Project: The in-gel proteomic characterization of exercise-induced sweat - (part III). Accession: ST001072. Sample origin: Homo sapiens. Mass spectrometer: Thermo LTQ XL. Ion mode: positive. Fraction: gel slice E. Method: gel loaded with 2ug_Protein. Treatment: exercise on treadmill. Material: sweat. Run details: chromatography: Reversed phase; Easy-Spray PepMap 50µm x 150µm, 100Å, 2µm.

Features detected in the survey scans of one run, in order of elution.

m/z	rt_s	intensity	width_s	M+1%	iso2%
1083.814	693	7.0e4	92	-	-
1094.889	693	5.1e4	169	-	-
1099.844	693	4.9e4	138	-	-
674.845	693	4.3e4	275	-	-
682.843	693	4.1e4	176	-	-
915.962	693	4.0e4	268	-	-
714.835	693	3.9e4	114	-	-
1346.834	693	3.8e4	115	48	58
958.914	693	3.5e4	177	-	-
965.847	693	3.2e4	146	-	-
963.869	693	3.2e4	154	-	-
1046.795	693	3.1e4	92	-	-
1465.782	693	3.0e4	92	-	-
1219.787	693	2.7e4	123	-	-
580.908	693	2.6e4	276	-	-
1365.827	693	2.5e4	123	66	-
1077.859	693	2.4e4	130	-	-
681.864	693	2.3e4	291	-	-
1268.783	693	2.3e4	138	-	-
979.833	693	2.3e4	161	-	-
970.807	693	2.2e4	85	-	-
1604.717	693	2.2e4	93	-	-
852.838	693	2.0e4	184	-	-
1500.822	693	1.9e4	92	-	-
1359.887	693	1.8e4	123	-	-
1462.817	693	1.8e4	108	-	-
618.854	693	1.8e4	236	-	-
1364.845	693	1.6e4	115	-	-
1621.746	693	1.6e4	69	-	-
1093.825	693	1.6e4	92	-	-
1195.832	693	1.6e4	146	-	-
944.806	693	1.5e4	130	-	-
1252.770	693	1.5e4	100	-	-
1470.738	693	1.5e4	85	-	-
1386.753	693	1.4e4	153	-	-
1361.876	693	1.4e4	77	-	-
1352.785	693	1.4e4	54	-	-
1028.804	693	1.4e4	130	-	-
1773.734	693	1.4e4	100	-	-
1561.764	693	1.4e4	85	-	-
1260.762	693	1.4e4	115	-	-
691.874	693	1.3e4	175	-	-
992.788	693	1.3e4	54	-	-
1255.807	693	1.3e4	77	-	-
1144.781	693	1.2e4	129	-	-
1085.812	693	1.1e4	53	-	-
1080.807	693	1.1e4	85	-	-
709.880	693	1.1e4	138	-	-
1479.837	693	1.0e4	77	-	-
956.767	693	9.2e3	69	-	-
866.782	693	8.9e3	144	-	-
1337.754	693	8.8e3	53	-	-
920.917	701	8.3e4	276	23	-
692.932	701	8.1e4	283	-	-
579.923	701	7.6e4	291	-	-
657.900	701	7.0e4	313	-	-
794.853	701	6.8e4	237	23	-
1076.879	701	5.5e4	108	-	-
990.807	701	4.1e4	99	-	-
980.817	701	3.5e4	161	48	-
1116.792	701	3.5e4	123	-	-
834.848	701	3.3e4	99	-	-
831.865	701	3.3e4	207	-	-
1224.745	701	2.3e4	69	-	-
1611.833	701	2.2e4	77	-	-
1134.803	701	2.0e4	100	-	-
888.812	701	1.9e4	138	-	-
1116.873	701	1.9e4	108	-	-
864.850	701	1.6e4	184	-	-
1510.731	701	1.6e4	61	-	-
870.795	701	1.5e4	84	-	-
1235.810	701	1.4e4	115	-	-
847.901	701	1.4e4	123	-	-
836.819	701	1.3e4	138	-	-
1126.777	701	1.2e4	68	-	-
1489.755	701	1.1e4	46	-	-
866.826	701	1.1e4	54	-	-
470.892	701	1.1e4	191	-	-
1350.736	701	1.0e4	69	-	-
1354.756	701	9.6e3	38	-	-
974.782	701	9.6e3	54	-	-
830.805	701	9.4e3	61	-	-
446.119	701	9.4e3	141	-	-
823.874	701	9.3e3	199	-	-
1110.857	701	9.2e3	76	-	-
1075.823	701	8.8e3	46	-	-
526.881	709	8.0e4	305	12	-
1081.834	709	6.0e4	130	-	-
468.910	709	3.8e4	328	-	-
932.808	709	3.6e4	107	-	-
842.868	709	3.6e4	221	-	-
1088.771	709	3.5e4	130	34	-
854.833	709	2.6e4	100	-	-
700.852	709	2.3e4	176	-	-
1217.806	709	2.2e4	69	-	-
1240.771	709	2.0e4	99	-	-
559.937	709	1.9e4	152	-	-
1002.796	709	1.8e4	77	-	-
1505.775	709	1.8e4	100	-	-
1121.831	709	1.8e4	107	-	-
1388.747	709	1.7e4	68	-	-
576.963	709	1.6e4	84	-	-
1230.863	709	1.6e4	108	-	-
1374.759	709	1.5e4	138	-	-
1233.778	709	1.4e4	60	-	-
636.866	709	1.4e4	129	-	-
778.823	709	1.3e4	214	-	-
1391.781	709	1.3e4	31	-	-
824.858	709	1.2e4	207	-	-
1290.843	709	1.1e4	69	-	-
519.137	709	1.1e4	62	-	-
699.871	709	7.8e3	138	-	-
680.860	716	2.0e5	305	-	-
828.829	716	8.7e4	114	10	-
1086.789	716	8.5e4	84	21	-
1234.758	716	3.1e4	60	-	-
678.821	716	3.0e4	114	-	-
850.810	716	2.8e4	83	-	-
1098.782	716	2.7e4	92	-	-
1336.759	716	2.6e4	83	-	-
827.845	716	2.3e4	106	-	-
986.787	716	2.3e4	83	-	-
960.830	716	1.9e4	129	-	-
722.832	716	1.6e4	145	-	-
1197.807	716	1.5e4	107	-	-
754.827	716	1.5e4	91	-	-
1138.775	716	1.4e4	107	-	-
1242.752	716	1.3e4	54	-	-
755.864	716	1.2e4	83	-	-
1092.846	716	1.2e4	61	-	-
1349.816	716	1.1e4	53	-	-
876.819	716	1.0e4	53	-	-
1105.797	716	9.6e3	69	-	-
844.798	716	9.4e3	61	-	-
816.835	724	1.3e5	98	15	-
811.879	724	9.5e4	298	-	-
818.817	724	4.3e4	107	-	-
810.818	724	4.0e4	91	-	-
954.792	724	4.0e4	83	-	-
584.878	724	3.9e4	305	-	-
696.829	724	3.4e4	84	-	-
964.804	724	2.1e4	106	-	-
963.822	724	2.1e4	68	-	-
1096.886	724	1.8e4	75	-	-
1118.788	724	1.7e4	53	-	-
664.836	724	1.6e4	84	-	-
858.808	724	1.6e4	68	-	-
948.770	724	1.4e4	53	-	-
851.839	724	1.3e4	152	-	-
984.794	724	1.3e4	52	-	-
1044.756	724	1.3e4	45	-	-
1008.771	724	1.0e4	68	-	-
504.106	724	9.3e3	244	-	-
946.794	731	7.5e4	91	-	-
684.837	731	4.5e4	90	-	-
732.847	731	3.4e4	145	-	-
576.885	731	3.2e4	105	-	-
428.917	731	3.0e4	97	-	-
782.802	731	2.2e4	98	-	-
1202.777	731	1.6e4	83	-	-
1376.744	731	1.3e4	83	-	-
982.809	731	1.3e4	53	-	-
1218.744	731	1.2e4	75	-	-
796.790	731	1.1e4	60	-	-
843.877	731	1.1e4	113	-	-
662.856	739	7.0e4	259	15	-
462.893	739	5.8e4	343	-	-
1100.785	739	3.8e4	45	-	-
1082.773	739	2.3e4	90	-	-
720.852	739	2.3e4	90	-	-
1236.752	739	2.2e4	60	-	-
856.828	739	2.1e4	60	-	-
558.874	739	1.7e4	113	-	-
718.814	739	1.7e4	68	-	-
860.843	739	1.3e4	129	-	-
690.956	739	1.2e4	68	-	-
1106.794	739	1.2e4	52	-	-
854.786	739	1.1e4	75	-	-
1108.770	739	9.4e3	38	-	-
405.952	739	9.1e3	143	-	-
660.816	739	8.5e3	52	-	-
758.805	739	8.0e3	45	-	-
598.867	746	1.0e5	112	11	-
930.829	746	5.4e4	122	27	-
586.874	746	3.8e4	128	-	-
970.820	746	3.4e4	68	-	-
814.793	746	3.2e4	75	-	-
564.892	746	3.1e4	120	-	-
966.800	746	2.1e4	67	-	-
1066.792	746	2.0e4	145	-	-
724.830	746	1.7e4	90	-	-
720.811	746	1.6e4	97	-	-
524.899	746	1.5e4	110	-	-
1117.811	746	1.0e4	37	-	-
722.884	746	9.6e3	68	-	-
992.806	746	8.9e3	52	-	-
626.841	746	8.8e3	59	-	-
478.865	746	6.9e3	67	-	-
734.842	754	5.5e4	105	-	-
581.919	754	4.3e4	105	-	-
796.849	754	4.1e4	103	-	-
870.818	754	2.2e4	82	-	-
588.854	754	2.0e4	106	-	-
462.970	754	1.7e4	251	-	-
432.894	754	1.6e4	167	-	-
480.903	754	1.5e4	120	-	-
960.783	754	1.5e4	97	-	-
952.811	754	1.5e4	45	-	-
552.935	754	1.4e4	75	-	-
666.834	754	1.3e4	75	-	-
602.844	754	1.3e4	82	-	-
973.837	754	1.3e4	83	-	-
602.876	754	1.3e4	52	-	-
530.859	754	1.1e4	75	-	-
872.800	754	1.1e4	52	-	-
934.803	754	1.1e4	52	-	-
574.846	754	9.6e3	82	-	-
1204.770	754	8.7e3	37	-	-
857.811	754	8.1e3	67	-	-
660.874	761	8.3e4	104	-	-
852.811	761	3.0e4	104	-	-
716.835	761	2.8e4	104	-	-
676.846	761	2.1e4	104	-	-
614.840	761	2.1e4	82	-	-
638.860	761	2.0e4	105	-	-
988.785	761	1.9e4	89	-	-
820.812	761	1.7e4	90	-	-
846.793	761	1.4e4	120	-	-
1004.757	761	1.4e4	60	-	-
698.830	761	1.2e4	74	-	-
1232.735	761	1.2e4	52	-	-
955.826	761	1.1e4	82	-	-
563.914	761	1.1e4	52	-	-
700.869	761	1.1e4	67	-	-
694.847	761	1.1e4	74	-	-
490.891	761	9.0e3	67	-	-
860.810	761	9.0e3	52	-	-
624.864	761	9.0e3	52	-	-
485.936	761	8.8e3	60	-	-
472.886	761	8.4e3	37	-	-
841.833	761	7.8e3	60	-	-
612.872	761	7.0e3	45	-	-
580.863	769	2.6e4	89	-	-
540.869	769	1.9e4	105	-	-
812.823	769	1.6e4	97	-	-
444.888	769	1.5e4	110	-	-
410.913	769	1.4e4	163	-	-
845.788	769	1.2e4	73	-	-
1113.786	769	1.2e4	59	-	-
658.840	769	1.1e4	96	-	-
422.906	769	1.1e4	102	-	-
1063.844	769	1.0e4	80	-	-
795.872	769	8.5e3	52	-	-
956.789	769	8.1e3	60	-	-
970.878	769	8.1e3	67	-	-
834.804	769	7.7e3	67	-	-
482.898	776	1.6e4	95	-	-
568.870	776	1.5e4	95	-	-
1068.799	776	1.5e4	82	-	-
975.832	776	1.4e4	110	-	-
594.923	776	1.4e4	132	-	-
392.907	776	1.4e4	110	-	-
794.814	776	1.4e4	80	-	-
722.851	776	1.4e4	95	-	-
927.872	776	1.4e4	60	-	-
431.916	776	1.3e4	110	-	-
980.788	776	1.1e4	103	-	-
922.916	776	9.4e3	45	-	-
1234.723	776	8.7e3	88	-	-
412.908	776	8.3e3	80	-	-
659.897	776	7.6e3	88	-	-
555.837	776	7.6e3	117	-	-
878.806	776	7.5e3	45	-	-
886.793	776	5.7e3	60	-	-
708.839	783	3.9e4	125	-	-
1098.753	783	1.9e4	103	-	-
578.881	783	1.6e4	110	-	-
365.105	783	1.3e4	80	-	-
1104.768	783	1.2e4	80	-	-
982.773	783	1.1e4	74	-	-
706.841	783	8.5e3	52	-	-
957.824	783	6.6e3	88	-	-
438.922	783	6.5e3	132	-	-
962.778	791	4.0e4	95	-	-
702.862	791	3.1e4	110	-	-
968.795	791	3.0e4	95	-	-
436.967	791	1.8e4	170	-	-
408.918	791	1.7e4	125	-	-
978.752	791	1.5e4	102	-	-
394.903	791	1.3e4	102	-	-
830.825	791	1.2e4	118	-	-
590.852	791	1.2e4	110	-	-
932.825	791	1.1e4	65	-	-
460.917	791	1.0e4	214	-	-
664.855	791	8.7e3	52	-	-
546.886	791	8.2e3	67	-	-
668.828	791	7.9e3	60	-	-
1124.758	791	7.9e3	45	-	-
624.845	791	7.6e3	73	-	-
723.823	791	7.5e3	95	-	-
584.834	791	5.4e3	52	-	-
560.870	798	1.6e5	132	12	-
832.820	798	6.1e4	103	24	-
826.802	798	5.4e4	110	-	-
441.922	798	5.2e4	147	-	-
572.863	798	4.5e4	162	-	-
848.794	798	2.0e4	88	-	-
446.886	798	1.8e4	103	-	-
556.887	798	1.7e4	147	-	-
713.871	798	1.7e4	154	-	-
754.805	798	1.6e4	102	-	-
600.862	798	1.6e4	132	-	-
587.850	798	1.5e4	110	-	-
838.838	798	1.5e4	110	-	-
964.902	798	1.3e4	125	-	-
800.827	798	1.2e4	102	-	-
588.839	798	9.7e3	147	-	-
620.829	798	9.2e3	65	-	-
985.822	798	8.9e3	95	-	-
352.897	798	7.5e3	132	-	-
1020.735	798	6.9e3	73	-	-
828.779	798	6.3e3	37	-	-
360.914	798	5.6e3	102	-	-
975.749	798	5.2e3	50	-	-
430.913	806	1.2e5	132	-	-
696.845	806	1.0e5	110	14	-
690.828	806	5.3e4	117	-	-
544.893	806	2.4e4	103	-	-
482.854	806	2.2e4	132	-	-
442.906	806	2.1e4	192	-	-
582.859	806	1.3e4	125	-	-
844.810	806	1.1e4	87	-	-
984.773	806	1.1e4	110	-	-
373.097	806	7.1e3	117	-	-
410.273	806	6.1e3	50	-	-
424.896	813	1.5e5	155	9	-
454.900	813	3.0e4	184	-	-
554.853	813	2.7e4	162	-	-
712.818	813	2.6e4	110	-	-
440.868	813	2.4e4	155	-	-
571.878	813	2.2e4	110	-	-
464.888	813	1.8e4	125	-	-
577.898	813	1.5e4	162	-	-
718.832	813	1.4e4	73	-	-
717.804	813	1.4e4	110	-	-
724.811	813	1.3e4	132	-	-
645.848	813	1.2e4	80	-	-
642.869	813	1.1e4	95	-	-
484.850	813	1.1e4	125	-	-
373.899	813	1.0e4	147	-	-
515.891	813	7.5e3	58	-	-
428.888	813	7.4e3	110	-	-
678.840	813	6.9e3	80	-	-
488.870	813	6.4e3	73	-	-
628.786	813	6.4e3	110	-	-
373.080	813	5.9e3	117	-	-
770.778	813	5.5e3	58	-	-
705.802	813	4.4e3	43	-	-
566.887	820	5.3e4	125	11	-
555.915	820	3.6e4	155	18	-
576.843	820	3.3e4	147	-	-
509.873	820	1.6e4	95	-	-
535.847	820	1.4e4	169	-	-
842.775	820	1.2e4	155	-	-
436.889	820	1.1e4	140	-	-
884.762	820	1.0e4	102	-	-
989.756	820	1.0e4	65	-	-
376.899	820	7.8e3	132	-	-
425.945	820	6.3e3	87	-	-
959.735	820	6.2e3	73	-	-
533.232	826	2.7e4	80	-	-
511.250	826	2.2e4	95	-	-
618.829	826	2.0e4	125	-	-
706.801	826	1.5e4	155	-	-
555.214	826	1.5e4	58	-	-
748.786	826	1.3e4	132	-	-
853.781	826	9.7e3	95	-	-
416.900	826	9.0e3	125	-	-
442.829	826	7.4e3	58	-	-
859.805	826	6.7e3	65	-	-
696.929	826	6.1e3	65	-	-
578.805	826	5.7e3	80	-	-
579.122	826	5.3e3	58	-	-
612.812	834	1.5e4	110	-	-
713.119	834	8.1e3	50	-	-
707.854	834	7.9e3	73	-	-
605.839	834	7.9e3	95	-	-
498.827	834	7.3e3	117	-	-
685.171	834	6.7e3	58	-	-
447.115	834	5.7e3	80	-	-
571.128	841	1.2e4	65	-	-
577.144	841	1.2e4	102	-	-
457.894	841	1.1e4	177	-	-
470.874	841	9.1e3	162	-	-
689.829	841	9.1e3	117	-	-
595.879	841	8.5e3	88	-	-
557.831	841	7.1e3	58	-	-
555.164	841	6.6e3	50	-	-
376.885	841	6.0e3	88	-	-
419.189	849	3.4e4	80	27	-
